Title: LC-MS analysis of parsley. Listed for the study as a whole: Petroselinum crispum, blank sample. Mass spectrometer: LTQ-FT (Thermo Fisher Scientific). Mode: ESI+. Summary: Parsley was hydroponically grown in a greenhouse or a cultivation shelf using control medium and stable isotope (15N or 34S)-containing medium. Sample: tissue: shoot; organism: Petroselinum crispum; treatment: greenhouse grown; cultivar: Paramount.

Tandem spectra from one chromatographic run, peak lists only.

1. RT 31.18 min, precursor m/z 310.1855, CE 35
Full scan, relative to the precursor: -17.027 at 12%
mass | Intensity
----- | -----
302.3683 | 5
292.9065 | 53
292.2001 | 100
286.7464 | 8
283.0710 | 24
282.3360 | 9
278.0856 | 18
269.0380 | 4
262.1627 | 6
255.3052 | 5
252.3080 | 4
250.9173 | 11
248.2685 | 15
247.0709 | 4
246.0660 | 20
222.0488 | 13
220.0928 | 5
201.9333 | 6
200.1933 | 4
193.1129 | 6
184.1270 | 5
181.0823 | 7
158.0927 | 7
148.1117 | 30
135.9619 | 7
130.8690 | 5
115.9625 | 9
112.8525 | 7

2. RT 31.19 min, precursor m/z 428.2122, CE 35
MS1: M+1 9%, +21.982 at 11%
mass | Intensity
----- | -----
422.3837 | 14
411.4561 | 16
410.3660 | 100
397.2407 | 17
391.3181 | 28
387.2538 | 12
384.0324 | 13
382.1373 | 13
346.7300 | 21
345.0857 | 12
341.1166 | 16
335.1981 | 15
326.7254 | 19
313.2500 | 21
311.9576 | 13
294.9866 | 36
286.8320 | 20
268.9922 | 35
266.2066 | 49
258.7219 | 46
248.1546 | 63
243.0594 | 14
241.7657 | 14
232.0121 | 20
223.0689 | 25
213.0364 | 12
136.1047 | 11
128.8492 | 18

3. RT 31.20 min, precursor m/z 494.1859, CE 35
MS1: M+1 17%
mass | Intensity
----- | -----
477.1154 | 5
476.4549 | 9
475.8495 | 5
458.3591 | 3
356.2937 | 4
347.2106 | 4
338.9287 | 53
338.2861 | 6
320.7914 | 100
315.2065 | 15
314.1273 | 31
313.2220 | 21
302.6776 | 4
300.8163 | 30
296.8059 | 7
291.0554 | 3
284.8302 | 4
278.9827 | 12
265.0364 | 19
246.9864 | 12
229.1581 | 8
204.9456 | 14
187.0453 | 7
176.8294 | 4
162.8453 | 20
159.0891 | 5
146.9823 | 3
144.9901 | 7

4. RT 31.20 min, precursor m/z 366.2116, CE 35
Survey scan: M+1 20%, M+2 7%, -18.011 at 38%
mass | Intensity
----- | -----
348.1359 | 4
330.1635 | 3
204.1208 | 100
158.0492 | 10

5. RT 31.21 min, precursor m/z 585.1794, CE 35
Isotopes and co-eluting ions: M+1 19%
mass | Intensity
----- | -----
409.2163 | 100

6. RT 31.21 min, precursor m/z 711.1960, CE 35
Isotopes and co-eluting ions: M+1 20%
mass | Intensity
----- | -----
693.2011 | 100
692.1492 | 21
679.3466 | 18
674.4641 | 61
672.8676 | 25
667.2447 | 68
636.6379 | 28
605.0481 | 30
582.1746 | 34
549.0493 | 48
540.3750 | 24
500.9629 | 53
494.2154 | 24
487.2733 | 35
422.9764 | 70
416.8205 | 17
405.2262 | 52
396.2194 | 15
387.2230 | 20
382.4450 | 30
378.8865 | 22
364.9828 | 53
360.8962 | 15
318.1832 | 20
293.2059 | 20
261.1172 | 20
256.0612 | 28
229.2326 | 47

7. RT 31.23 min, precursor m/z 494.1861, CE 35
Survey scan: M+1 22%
mass | Intensity
----- | -----
476.3132 | 11
458.1317 | 2
356.0256 | 6
339.0045 | 61
338.2784 | 16
326.8110 | 3
320.8286 | 100
320.0583 | 16
318.1575 | 5
315.1003 | 12
314.1113 | 21
313.1706 | 10
303.1028 | 5
300.8220 | 31
296.9202 | 5
284.7817 | 3
279.0344 | 9
265.1010 | 19
261.0567 | 2
247.1874 | 11
235.0473 | 3
228.9739 | 9
205.0090 | 13
187.0272 | 9
176.9515 | 2
162.8907 | 23
159.0693 | 4
144.9337 | 9

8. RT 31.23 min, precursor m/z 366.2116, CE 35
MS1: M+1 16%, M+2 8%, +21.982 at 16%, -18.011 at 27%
mass | Intensity
----- | -----
348.2014 | 4
204.0834 | 100
158.1124 | 12

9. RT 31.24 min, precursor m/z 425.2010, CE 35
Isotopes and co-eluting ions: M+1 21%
mass | Intensity
----- | -----
415.6816 | 16
408.3195 | 11
407.0885 | 100
394.3036 | 9
393.2781 | 8
389.2560 | 7
383.4719 | 11
381.3203 | 10
379.9527 | 7
376.9290 | 6
371.2005 | 6
369.0574 | 16
365.6842 | 7
334.9639 | 18
328.2131 | 6
309.9852 | 7
307.1122 | 8
305.1750 | 13
296.3057 | 5
293.2394 | 9
283.2248 | 9
263.1606 | 71
261.2393 | 7
245.2456 | 9
221.0220 | 10
198.8951 | 5
131.1484 | 5
130.0825 | 6

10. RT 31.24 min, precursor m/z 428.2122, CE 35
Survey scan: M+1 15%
mass | Intensity
----- | -----
421.4242 | 4
411.3064 | 12
410.2053 | 100
404.7125 | 9
392.1191 | 11
386.1343 | 4
382.0954 | 10
375.1173 | 8
366.2887 | 5
361.8194 | 8
350.2578 | 6
341.0084 | 7
335.9628 | 5
326.1301 | 10
296.9979 | 6
294.8065 | 35
287.8599 | 6
286.7886 | 4
266.1327 | 16
265.2192 | 5
258.8940 | 10
248.8434 | 7
248.0387 | 4
222.1250 | 5
212.9397 | 8
139.1587 | 4
136.0820 | 5
129.1061 | 6

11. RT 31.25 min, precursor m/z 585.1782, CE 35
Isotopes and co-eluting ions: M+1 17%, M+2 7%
mass | Intensity
----- | -----
409.1830 | 100

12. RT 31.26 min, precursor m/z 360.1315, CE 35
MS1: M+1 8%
mass | Intensity
----- | -----
351.2095 | 23
342.8592 | 30
342.1515 | 84
314.1416 | 17
302.2429 | 4
300.3102 | 4
284.0961 | 2
262.1644 | 3
260.2565 | 23
242.2203 | 2
239.0894 | 5
226.1763 | 4
198.0559 | 27
197.0427 | 4
195.1715 | 2
180.8938 | 100
180.2079 | 26
168.1595 | 4
163.0139 | 11
134.9600 | 7
115.0792 | 3
